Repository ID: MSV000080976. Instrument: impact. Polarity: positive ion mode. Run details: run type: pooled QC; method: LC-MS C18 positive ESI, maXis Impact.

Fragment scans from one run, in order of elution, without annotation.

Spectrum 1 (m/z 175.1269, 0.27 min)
70.0714=9999 113.0757=2091 116.0750=1059 130.1028=959 159.0785=659 71.0750=581 119.0234=467 175.1243=438 101.0136=386 161.0334=375

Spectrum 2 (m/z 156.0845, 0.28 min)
110.0755=9999 83.0656=4106 82.0583=3098 93.0505=2282 95.0663=2090 86.9981=1715 81.0513=1662 105.0089=1549 146.0350=861 123.0199=807

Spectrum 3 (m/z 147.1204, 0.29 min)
84.0863=9999 84.0506=4399 87.0491=397 85.0904=378 102.0603=303 130.0906=292 67.0612=289 130.0543=223 85.0329=207

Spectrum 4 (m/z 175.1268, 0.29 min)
70.0718=9999 130.1016=2561 113.0747=2085 116.0747=1255 101.0131=1017 98.0656=917 84.9656=812 159.0794=779 84.0491=574 86.9986=517

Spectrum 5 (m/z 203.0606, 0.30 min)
162.9978=9999 164.9977=3098 119.0236=3078 84.9663=2800 144.9894=2688 156.9801=2411 163.9989=2248 133.0382=2099 135.0026=1943 84.0862=1850

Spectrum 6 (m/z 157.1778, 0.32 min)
110.0761=9999 140.1481=6298 105.0078=4643 86.9974=3640 83.0663=3457 157.1748=3213 84.0873=2700 128.0249=2090 123.0191=2075 82.0588=1704

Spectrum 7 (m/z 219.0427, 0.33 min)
147.0182=9999 119.0238=8930 129.0081=6342 162.9986=4948 101.0133=4702 161.0335=3430 143.0237=3244 131.0233=2776 137.0330=2551 149.0168=2346

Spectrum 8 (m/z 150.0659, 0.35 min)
105.0084=9999 86.9985=9784 128.0240=5458 84.0500=4707 123.0184=3859 68.9883=2478 82.0200=2267 146.0341=2095 110.0141=2088 100.0284=2024

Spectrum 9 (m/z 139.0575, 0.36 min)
93.0506=9999 121.0443=5595 137.0504=2002 95.0659=1686 81.0502=1459 110.0392=1187 119.0396=1014 139.0543=807 94.0516=574 122.0488=433

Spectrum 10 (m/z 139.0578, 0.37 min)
93.0502=9999 121.0448=5800 137.0505=2231 95.0658=1930 119.0397=1811 139.0549=1521 94.0520=993 81.0511=947 110.0399=943 122.0474=627

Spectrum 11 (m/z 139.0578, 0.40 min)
93.0503=9999 121.0444=5761 137.0502=2705 139.0553=1910 110.0386=1376 95.0651=1258 119.0401=883 120.0429=609 81.0510=602 94.0525=549

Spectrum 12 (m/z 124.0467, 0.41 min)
124.0440=9999 80.0559=6523 78.0397=5048 96.0491=4382 79.0471=829 81.0563=465 105.0502=442

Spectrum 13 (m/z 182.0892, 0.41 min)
91.0598=9999 136.0803=7363 119.0539=6122 123.0489=4665 95.0546=4069 107.0545=1670 105.0497=1267 147.0485=893 118.0703=799 92.0631=460

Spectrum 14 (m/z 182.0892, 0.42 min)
91.0596=9999 136.0802=6030 119.0538=5688 123.0490=4526 95.0543=4360 107.0539=1600 105.0499=1198 147.0491=779 118.0696=733 92.0625=542

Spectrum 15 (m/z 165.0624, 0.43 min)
95.0541=9999 105.0492=4399 123.0488=4194 84.9651=2915 91.0590=2435 119.0547=2296 77.0445=1520 124.0554=967 96.0593=755 103.0593=739

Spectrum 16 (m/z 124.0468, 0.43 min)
124.0437=9999 80.0552=6581 78.0389=4582 96.0499=4243 81.0576=732 79.0453=669 105.0517=513 84.9638=509 95.0552=446 84.0858=370

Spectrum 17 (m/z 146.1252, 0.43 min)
84.0861=9999 100.1168=8622 85.0931=2912 84.0490=2851 119.0566=1094 91.0598=791 101.1204=791 128.0538=713 128.9906=583 86.0994=522

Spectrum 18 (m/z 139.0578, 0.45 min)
93.0500=9999 121.0445=6811 137.0502=5000 119.0400=3232 110.0392=2766 139.0546=1943 95.0651=1075 94.0498=833 82.0454=542 92.0303=523

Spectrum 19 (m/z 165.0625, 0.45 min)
95.0544=9999 105.0493=3501 123.0486=3286 91.0590=3108 119.0540=2878 84.9654=2420 77.0443=990 102.9753=839 120.0606=809 124.0543=694

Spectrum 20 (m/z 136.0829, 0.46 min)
119.0400=9999 110.0400=9613 91.0596=4621 93.0498=3003 107.0538=2722 94.0457=2085 92.0290=1677 82.0448=1413 121.0440=1305 120.0254=640

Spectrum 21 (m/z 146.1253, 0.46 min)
84.0863=9999 84.0502=5331 100.1173=4877 91.0592=1754 85.0942=1671 86.1004=799 119.0533=444 146.1216=428 70.0717=423 130.0909=407

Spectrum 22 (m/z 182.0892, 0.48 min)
91.0596=9999 136.0802=6196 119.0539=5854 123.0488=4453 95.0543=4333 107.0542=2068 105.0497=1075 118.0700=785 147.0489=660 109.0697=573

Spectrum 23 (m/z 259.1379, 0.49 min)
84.0863=9999 213.1269=5107 195.1172=5009 149.0337=3220 131.0229=2768 231.0402=1894 170.0854=1725 229.0459=1712 86.1014=1564 113.0133=1503

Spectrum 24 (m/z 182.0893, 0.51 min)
91.0596=9999 136.0802=7104 119.0539=6327 123.0488=5307 95.0543=4658 107.0541=1858 105.0492=1115 147.0483=834 118.0696=784 92.0634=549

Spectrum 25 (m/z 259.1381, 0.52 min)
84.0866=9999 195.1172=6269 213.1272=5742 86.1023=3942 132.1068=2981 149.0318=2817 170.0854=2333 131.0242=2207 168.1051=1515 142.0542=1493

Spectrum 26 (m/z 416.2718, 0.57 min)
303.1790=9999 285.1680=3874 321.1905=2866 304.1814=2384 86.1023=1669 132.1076=1553 275.1852=1539 305.1788=1236 286.1600=1132 319.1564=1023

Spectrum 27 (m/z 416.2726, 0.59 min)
303.1792=9999 285.1694=5112 321.1924=2824 304.1838=2014 86.1025=1949 275.1841=1800 319.1555=1278 305.1787=1268 286.1681=1135 186.0806=1060

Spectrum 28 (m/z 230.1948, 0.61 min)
100.0809=9999 86.1020=2055 142.0903=1850 84.0865=1744 72.0873=1130 144.0679=945 114.0971=925 70.0716=918 205.0250=740 137.0321=668

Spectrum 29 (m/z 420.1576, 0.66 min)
258.0960=9999 198.0632=2653 147.1171=2176 138.0617=2040

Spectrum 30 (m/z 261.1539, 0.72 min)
86.1023=9999 84.0866=6401 130.0548=2272 130.0911=1860 148.0644=1595 84.0486=1401 166.0755=1324 254.0587=1308 87.1058=1103 246.0922=1017

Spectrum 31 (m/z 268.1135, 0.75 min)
136.0664=9999 137.0506=5371 221.1699=1039 137.1124=573 119.0395=449 266.1895=400 84.0868=369 138.0525=321 110.0757=236

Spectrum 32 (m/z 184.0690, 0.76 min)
148.0439=9999 166.0539=1965 97.9730=1277 91.0596=1123 119.0533=956 131.9789=818 149.0479=729 138.0596=713 113.9683=669 136.0811=632

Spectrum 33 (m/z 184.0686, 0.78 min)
148.0437=9999 166.0545=1647 113.9688=1186 97.9734=1174 138.0586=1128 149.0469=740 131.9791=644 120.0495=609 91.0583=563 110.0656=441

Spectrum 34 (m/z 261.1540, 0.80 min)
86.1019=9999 130.0537=2646 166.0782=2176 84.0864=2137 84.0500=1830 130.0919=1289 246.0894=1276 148.0647=1121 129.1080=563 120.0850=528

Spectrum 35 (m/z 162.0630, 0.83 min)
116.0543=9999 134.0648=5288 162.0592=4065 89.0436=4004 144.0512=3381 107.0543=2612 106.0705=2524 105.0504=2098 133.0571=1955 95.0556=986

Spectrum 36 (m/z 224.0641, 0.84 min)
162.0592=9999 134.0645=2112 144.0495=1556 116.0541=1218 164.0386=942 163.0623=719 106.0700=386 107.0545=240

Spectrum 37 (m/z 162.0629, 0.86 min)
116.0544=9999 134.0641=7094 89.0442=6845 162.0595=4846 144.0529=4069 107.0546=3498 106.0698=2346 133.0562=1931 117.0607=1450 79.0607=1440

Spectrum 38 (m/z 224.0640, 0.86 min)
162.0594=9999 134.0647=2375 144.0492=1595 116.0542=1238 164.0390=812 163.0626=546 106.0699=399 107.0545=320

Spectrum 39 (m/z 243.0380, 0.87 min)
162.0593=9999 208.0340=1640 134.0646=1616 226.0419=1054 144.0487=1033 190.0215=926 163.0625=902 236.0266=809 116.0551=686 172.0105=594

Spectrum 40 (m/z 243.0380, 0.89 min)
162.0596=9999 134.0642=2253 208.0331=2127 226.0421=1648 190.0218=1120 163.0632=993 116.0547=778 144.0494=672 172.0095=637 185.0447=519

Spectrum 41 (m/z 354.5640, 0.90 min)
162.0591=9999 208.0480=6191 199.0447=3420 238.0056=2015 254.0369=1373 256.0159=1214 219.9953=1062 132.1058=958 185.0464=956 163.0616=840

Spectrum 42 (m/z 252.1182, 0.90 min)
136.0667=9999 137.0505=9042 162.0584=2185 84.0863=1200 161.0516=1132 120.0850=1106 130.0920=1062 161.0768=1017 123.0493=930 149.0753=927

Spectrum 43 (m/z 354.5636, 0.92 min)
162.0596=9999 208.0480=7807 199.0433=3083 254.0366=2190 238.0059=2160 163.0637=1360 219.9936=1311 132.1064=1216 134.0656=1154 256.0140=1108

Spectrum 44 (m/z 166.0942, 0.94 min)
120.0855=9999 103.0592=7626 105.0496=1057 91.0594=756 121.0887=643 93.0751=615 95.0544=503 104.0625=457 79.0601=428 77.0444=394

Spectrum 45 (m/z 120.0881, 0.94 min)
103.0592=9999 105.0497=7348 91.0599=3903 77.0439=3249 120.0847=2571 95.0536=2093 102.0515=1092 104.0616=929 118.0700=916 96.0573=449

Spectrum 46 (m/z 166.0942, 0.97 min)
120.0854=9999 103.0592=7631 105.0497=1130 91.0595=719 121.0887=660 93.0750=627 104.0625=553 95.0544=511 79.0600=489 77.0444=406

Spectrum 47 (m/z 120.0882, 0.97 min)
103.0591=9999 105.0491=8422 91.0595=5292 77.0451=4094 95.0539=3169 120.0858=2193 118.0699=1243 106.0523=889 102.0523=867 104.0618=692

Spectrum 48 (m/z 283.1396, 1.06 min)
120.0855=9999 136.0796=1737 103.0586=1450 165.0583=811 150.0830=721 153.0469=682 182.0852=671 121.0913=628 116.0769=560 123.0474=416

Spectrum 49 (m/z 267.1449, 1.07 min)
120.0855=9999 166.0900=2445 152.0622=1918 153.0459=1044 103.0578=976 121.0890=925 100.0802=555 176.0184=473 110.0763=312 110.0408=271

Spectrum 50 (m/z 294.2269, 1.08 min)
206.1215=9999 107.0541=4755 207.1255=1394 72.0872=1247 277.1955=1222 149.0648=930 120.0842=928 84.0856=569 136.0802=517 108.0589=375

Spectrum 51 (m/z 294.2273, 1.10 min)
206.1209=9999 107.0541=4094 72.0865=1234 277.1934=825 207.1255=814 120.0853=806 149.0641=742 130.0534=624 100.0811=379 112.1164=377

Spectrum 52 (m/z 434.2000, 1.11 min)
169.1008=9999 201.0726=6992 392.1799=4986 127.0921=3912 323.1580=2963 272.1450=2352 416.1772=2203 306.1337=2176 240.1752=1934 257.2011=1840

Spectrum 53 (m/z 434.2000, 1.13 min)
169.1015=9999 201.0728=6904 127.0911=3772 323.1606=3549 392.1775=3435 416.1819=2576 159.0627=2320 374.1707=2320 240.1720=2066 257.1995=1843

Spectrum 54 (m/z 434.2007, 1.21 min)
169.1015=9999 201.0728=7150 392.1810=4212 127.0910=3257 323.1602=3062 306.1339=2368 416.1781=2184 272.1464=2078 159.0623=2044 289.1737=1933

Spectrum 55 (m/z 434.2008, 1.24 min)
169.1018=9999 201.0732=7161 392.1813=4352 127.0912=4137 323.1612=3946 306.1334=2395 257.2007=2017 416.1809=1988 374.1707=1908 159.0629=1896

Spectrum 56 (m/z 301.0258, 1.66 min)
186.0944=9999 221.0627=6528 185.0874=2907 223.0597=1539 108.0748=1191 187.0953=1191 127.0540=1075 204.0366=1015 215.1452=954 188.0755=750

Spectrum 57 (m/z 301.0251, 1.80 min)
186.0939=9999 221.0629=6581 185.0874=4045 108.0743=1814 223.0572=1798 204.0367=1213 107.0653=1176 219.0450=1155 187.0970=1034 222.0634=781

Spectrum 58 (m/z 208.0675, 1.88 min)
162.0595=9999 144.0487=3066 148.0424=2499 116.0534=771 174.9878=638 163.0634=485 134.0656=404

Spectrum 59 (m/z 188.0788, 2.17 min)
118.0694=9999 143.0770=9608 146.0645=4702 115.0584=4028 144.0842=3278 142.0695=2588 117.0658=1780 91.0585=1730 116.0657=1203 170.0664=1094

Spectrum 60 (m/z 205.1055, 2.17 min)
146.0647=9999 118.0698=8715 144.0849=5102 143.0774=4443 132.0854=2937 130.0699=2082 142.0698=1997 170.0642=1865 188.0746=1717 115.0584=1715
